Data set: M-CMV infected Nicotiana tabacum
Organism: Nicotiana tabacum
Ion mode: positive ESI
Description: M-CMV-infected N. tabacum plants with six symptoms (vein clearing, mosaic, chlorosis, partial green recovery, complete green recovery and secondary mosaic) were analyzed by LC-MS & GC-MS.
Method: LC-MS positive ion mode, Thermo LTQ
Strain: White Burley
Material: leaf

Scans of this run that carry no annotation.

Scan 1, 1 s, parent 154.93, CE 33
strong (>30%): 135.95 136.97
medium (5-30%): 108.98 109.97 122.92 138.05 155.02
weak (<5%): 94.91 107.73 125.87

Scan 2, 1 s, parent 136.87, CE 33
strong (>30%): 118.88

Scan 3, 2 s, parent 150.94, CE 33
strong (>30%): 122.96 132.82
medium (5-30%): 122.00 132.02 150.90

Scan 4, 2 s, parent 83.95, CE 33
strong (>30%): 83.88

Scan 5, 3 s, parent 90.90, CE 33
strong (>30%): 90.86
medium (5-30%): 72.95
weak (<5%): 61.95 73.97

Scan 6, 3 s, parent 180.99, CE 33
strong (>30%): 133.00 134.05 163.01
medium (5-30%): 135.06 161.92
weak (<5%): 132.00 164.08

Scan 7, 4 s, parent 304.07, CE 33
strong (>30%): 286.41 287.02
medium (5-30%): 199.14 285.57

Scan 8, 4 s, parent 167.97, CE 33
strong (>30%): 120.93 149.11 149.96 151.04
medium (5-30%): 83.79 84.95 122.01 134.94 138.93 140.10

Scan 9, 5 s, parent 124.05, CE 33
strong (>30%): 106.99 123.89
medium (5-30%): 67.92 106.10
weak (<5%): 94.96

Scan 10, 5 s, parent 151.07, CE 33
strong (>30%): 122.98 131.79 132.94 150.98
medium (5-30%): 122.01 123.95
weak (<5%): 89.00 106.94 108.94 133.96

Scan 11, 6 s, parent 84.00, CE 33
strong (>30%): 83.95
weak (<5%): 83.05

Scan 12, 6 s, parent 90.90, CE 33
strong (>30%): 90.88
medium (5-30%): 72.85

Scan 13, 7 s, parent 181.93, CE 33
strong (>30%): 133.03 133.98 134.94
medium (5-30%): 136.05 163.11 163.89
weak (<5%): 161.91

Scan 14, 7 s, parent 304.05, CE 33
strong (>30%): 286.99
medium (5-30%): 199.08 286.37

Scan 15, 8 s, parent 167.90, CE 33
strong (>30%): 120.93 149.02 149.97 151.00
medium (5-30%): 83.93 84.93 122.04 134.91 138.90 140.06

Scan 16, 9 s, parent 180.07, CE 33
strong (>30%): 132.95 133.98 162.99
medium (5-30%): 132.00 135.12 146.91 150.95 160.92 162.00
weak (<5%): 123.08

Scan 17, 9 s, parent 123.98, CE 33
strong (>30%): 106.87 123.87
medium (5-30%): 67.75
weak (<5%): 95.08 105.92

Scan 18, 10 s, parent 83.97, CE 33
strong (>30%): 83.79
weak (<5%): 55.94

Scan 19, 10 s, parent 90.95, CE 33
strong (>30%): 90.89
medium (5-30%): 72.82
weak (<5%): 61.99 72.08

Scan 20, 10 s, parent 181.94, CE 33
strong (>30%): 133.03 134.05 135.07
medium (5-30%): 136.06 163.13 163.98
weak (<5%): 162.07

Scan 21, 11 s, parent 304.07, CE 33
strong (>30%): 286.74
medium (5-30%): 199.14

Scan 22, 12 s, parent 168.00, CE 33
strong (>30%): 149.92 151.12
medium (5-30%): 83.99 84.97 120.97 121.99 134.90 139.02 139.98 149.01

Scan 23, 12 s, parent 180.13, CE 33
strong (>30%): 133.05 134.08 163.03
medium (5-30%): 132.10 135.02 150.91 161.00 162.02
weak (<5%): 123.02 146.90

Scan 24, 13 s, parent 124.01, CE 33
strong (>30%): 106.88 123.92
medium (5-30%): 67.77 105.92
weak (<5%): 94.86

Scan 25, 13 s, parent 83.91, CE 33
strong (>30%): 83.91

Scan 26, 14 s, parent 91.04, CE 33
strong (>30%): 90.83
medium (5-30%): 72.89
weak (<5%): 73.90

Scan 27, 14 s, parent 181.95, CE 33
strong (>30%): 133.00 134.01 134.96
medium (5-30%): 163.01 163.80
weak (<5%): 135.96 161.95 165.01

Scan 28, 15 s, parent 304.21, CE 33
strong (>30%): 286.96
medium (5-30%): 199.11 286.33

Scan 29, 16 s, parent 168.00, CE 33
strong (>30%): 149.12 149.87 151.00
medium (5-30%): 83.90 84.88 120.84 121.89 134.84 139.06 140.03

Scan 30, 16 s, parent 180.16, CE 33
strong (>30%): 133.00 134.06 163.06
medium (5-30%): 132.24 135.02 151.01 160.98 162.08
weak (<5%): 146.95 180.01

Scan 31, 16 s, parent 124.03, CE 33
strong (>30%): 106.89 123.99
medium (5-30%): 67.89 106.01

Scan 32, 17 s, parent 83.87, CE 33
strong (>30%): 83.85
weak (<5%): 82.87

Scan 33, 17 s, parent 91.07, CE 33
strong (>30%): 90.91
medium (5-30%): 72.96
weak (<5%): 61.94 73.96

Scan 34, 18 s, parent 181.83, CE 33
strong (>30%): 133.01 133.92 134.91
medium (5-30%): 163.14 163.88
weak (<5%): 135.96 162.01

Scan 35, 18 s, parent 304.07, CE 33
strong (>30%): 286.84
medium (5-30%): 199.08

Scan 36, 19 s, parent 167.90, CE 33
strong (>30%): 120.85 149.16 150.04 151.09
medium (5-30%): 83.81 121.98 122.90 134.89 139.08 140.05

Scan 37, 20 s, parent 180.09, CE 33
strong (>30%): 132.93 133.91 162.99
medium (5-30%): 132.03 135.00 150.94 160.89 161.83
weak (<5%): 122.97 146.90

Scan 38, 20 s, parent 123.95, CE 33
strong (>30%): 106.86 123.90
medium (5-30%): 67.78 106.02
weak (<5%): 94.87

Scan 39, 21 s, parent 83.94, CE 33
strong (>30%): 83.82
weak (<5%): 82.98

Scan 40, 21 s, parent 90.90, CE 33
strong (>30%): 90.93
medium (5-30%): 72.88
weak (<5%): 61.82 73.98

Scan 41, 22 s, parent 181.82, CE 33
strong (>30%): 133.03 133.92 134.98
medium (5-30%): 135.99 163.24 163.95
weak (<5%): 161.92

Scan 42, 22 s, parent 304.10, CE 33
strong (>30%): 286.95
medium (5-30%): 199.01 286.21

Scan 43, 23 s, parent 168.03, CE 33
strong (>30%): 120.89 149.18 150.03 151.06
medium (5-30%): 84.01 84.85 121.96 123.11 138.91 140.02

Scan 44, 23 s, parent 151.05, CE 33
strong (>30%): 123.00 131.81 132.85 151.07
medium (5-30%): 88.99 107.01 122.13 124.12 131.14
weak (<5%): 109.02

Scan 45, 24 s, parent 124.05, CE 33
strong (>30%): 106.89 123.91
medium (5-30%): 67.81 105.90
weak (<5%): 94.98

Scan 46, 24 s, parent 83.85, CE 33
strong (>30%): 83.84
weak (<5%): 82.87

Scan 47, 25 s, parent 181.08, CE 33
strong (>30%): 133.07 134.02 163.03
medium (5-30%): 135.01 161.96
weak (<5%): 132.07 148.92 164.10

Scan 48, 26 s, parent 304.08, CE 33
strong (>30%): 287.03
medium (5-30%): 198.95 286.17

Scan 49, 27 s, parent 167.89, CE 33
strong (>30%): 120.99 148.97 149.90 151.11
medium (5-30%): 83.92 84.99 122.02 123.14 139.22 139.92

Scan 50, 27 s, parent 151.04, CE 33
strong (>30%): 122.94 131.85 132.81 151.02
medium (5-30%): 106.92 109.03 122.15 124.01 134.01
weak (<5%): 104.86

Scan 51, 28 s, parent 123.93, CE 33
strong (>30%): 106.97 123.84
medium (5-30%): 67.81 106.13
weak (<5%): 94.92

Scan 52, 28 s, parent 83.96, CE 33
strong (>30%): 83.77

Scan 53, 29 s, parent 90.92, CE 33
strong (>30%): 90.84
medium (5-30%): 72.80
weak (<5%): 61.74 73.89

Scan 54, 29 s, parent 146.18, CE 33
strong (>30%): 71.95 128.99
medium (5-30%): 74.89 111.99
weak (<5%): 146.13

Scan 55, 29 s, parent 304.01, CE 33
strong (>30%): 286.96
medium (5-30%): 198.95 286.23
weak (<5%): 285.13

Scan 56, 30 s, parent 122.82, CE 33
strong (>30%): 104.78 122.99
weak (<5%): 78.84 94.04 103.89

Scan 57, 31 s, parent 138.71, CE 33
strong (>30%): 120.95 138.91
medium (5-30%): 68.83 92.82 94.90 109.94 110.79 120.03 129.32
weak (<5%): 82.90

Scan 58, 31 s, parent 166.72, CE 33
strong (>30%): 148.74
medium (5-30%): 121.08 134.84 166.76
weak (<5%): 138.94

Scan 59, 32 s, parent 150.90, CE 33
strong (>30%): 132.82
medium (5-30%): 150.94

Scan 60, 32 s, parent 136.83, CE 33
strong (>30%): 92.94 118.00 136.93
medium (5-30%): 88.81 89.84 90.97 107.84 108.99 117.28 118.98

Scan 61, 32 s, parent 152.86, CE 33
strong (>30%): 133.71 134.79
medium (5-30%): 124.02 152.87
weak (<5%): 107.96 125.05 135.94

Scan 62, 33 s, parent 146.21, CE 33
strong (>30%): 71.98 129.04
medium (5-30%): 75.02 112.05
weak (<5%): 114.87 146.11

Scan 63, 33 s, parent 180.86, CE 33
strong (>30%): 133.03 133.92 134.81
medium (5-30%): 148.02 149.00 152.94 161.83 162.92
weak (<5%): 161.03 165.82

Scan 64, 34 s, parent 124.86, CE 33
strong (>30%): 106.71 125.01
medium (5-30%): 80.94 84.86 92.85 96.93

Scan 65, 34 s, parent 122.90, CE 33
strong (>30%): 104.73
weak (<5%): 122.93

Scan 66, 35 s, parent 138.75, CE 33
strong (>30%): 92.81 121.00 139.02
medium (5-30%): 82.87 94.99 109.93 110.76 119.93 126.98 129.44

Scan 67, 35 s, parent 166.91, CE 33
strong (>30%): 148.82
medium (5-30%): 134.86
weak (<5%): 167.00

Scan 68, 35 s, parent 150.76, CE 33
strong (>30%): 132.79
medium (5-30%): 150.87
weak (<5%): 123.12

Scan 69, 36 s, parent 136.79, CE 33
strong (>30%): 117.92 118.97 136.94
medium (5-30%): 80.94 88.88 89.94 90.93 92.95 94.76 108.89

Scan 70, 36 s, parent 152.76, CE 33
strong (>30%): 133.75 134.81
medium (5-30%): 123.96 152.86
weak (<5%): 107.94

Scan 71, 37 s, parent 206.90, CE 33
strong (>30%): 122.81

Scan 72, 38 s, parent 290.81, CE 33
strong (>30%): 206.89

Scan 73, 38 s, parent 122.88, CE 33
strong (>30%): 122.75
weak (<5%): 104.84

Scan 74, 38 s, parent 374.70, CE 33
strong (>30%): 290.90

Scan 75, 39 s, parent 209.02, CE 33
strong (>30%): 122.83 124.77 190.93 191.91
medium (5-30%): 123.89 192.94

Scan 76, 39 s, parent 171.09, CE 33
strong (>30%): 124.81 153.92
medium (5-30%): 109.06 109.93 124.20
weak (<5%): 122.88

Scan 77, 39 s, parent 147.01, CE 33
strong (>30%): 130.00

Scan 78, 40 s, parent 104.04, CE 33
strong (>30%): 104.01

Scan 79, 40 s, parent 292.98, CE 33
strong (>30%): 146.99
medium (5-30%): 129.88

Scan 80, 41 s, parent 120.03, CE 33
strong (>30%): 73.88 101.91 119.81

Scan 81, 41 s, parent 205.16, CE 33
strong (>30%): 169.93 187.12
medium (5-30%): 169.12 186.23
weak (<5%): 188.00

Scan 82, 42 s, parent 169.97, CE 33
strong (>30%): 73.77 77.83 152.04
medium (5-30%): 55.85 123.00 133.98 140.92 151.00 153.04
weak (<5%): 101.94

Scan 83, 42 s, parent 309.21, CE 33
strong (>30%): 291.17
medium (5-30%): 273.12

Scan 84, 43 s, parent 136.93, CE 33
strong (>30%): 91.04 118.95
medium (5-30%): 108.71 136.98
weak (<5%): 90.41 93.02

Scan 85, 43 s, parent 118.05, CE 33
strong (>30%): 99.93 117.96
medium (5-30%): 86.89 100.96

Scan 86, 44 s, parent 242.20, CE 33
strong (>30%): 79.86

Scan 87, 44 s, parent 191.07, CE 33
strong (>30%): 173.10 174.13
medium (5-30%): 61.89

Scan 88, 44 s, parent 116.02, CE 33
strong (>30%): 69.99 115.91

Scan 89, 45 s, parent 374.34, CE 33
strong (>30%): 339.06
medium (5-30%): 169.98 338.00 357.06
weak (<5%): 356.03

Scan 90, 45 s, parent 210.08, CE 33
strong (>30%): 192.99

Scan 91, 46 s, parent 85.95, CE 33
strong (>30%): 85.95

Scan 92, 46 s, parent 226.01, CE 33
strong (>30%): 123.85
medium (5-30%): 102.90 124.92

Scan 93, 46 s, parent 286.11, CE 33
strong (>30%): 123.84
weak (<5%): 251.03

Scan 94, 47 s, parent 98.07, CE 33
strong (>30%): 97.96

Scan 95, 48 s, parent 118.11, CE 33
strong (>30%): 100.89 117.93
medium (5-30%): 99.89

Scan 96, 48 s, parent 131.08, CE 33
strong (>30%): 113.97
medium (5-30%): 130.98

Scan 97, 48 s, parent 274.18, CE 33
strong (>30%): 199.14
medium (5-30%): 200.20

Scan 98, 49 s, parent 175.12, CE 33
strong (>30%): 111.96 128.87 156.90
medium (5-30%): 83.91 128.02

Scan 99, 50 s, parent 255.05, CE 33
strong (>30%): 122.88

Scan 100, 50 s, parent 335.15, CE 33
strong (>30%): 122.87
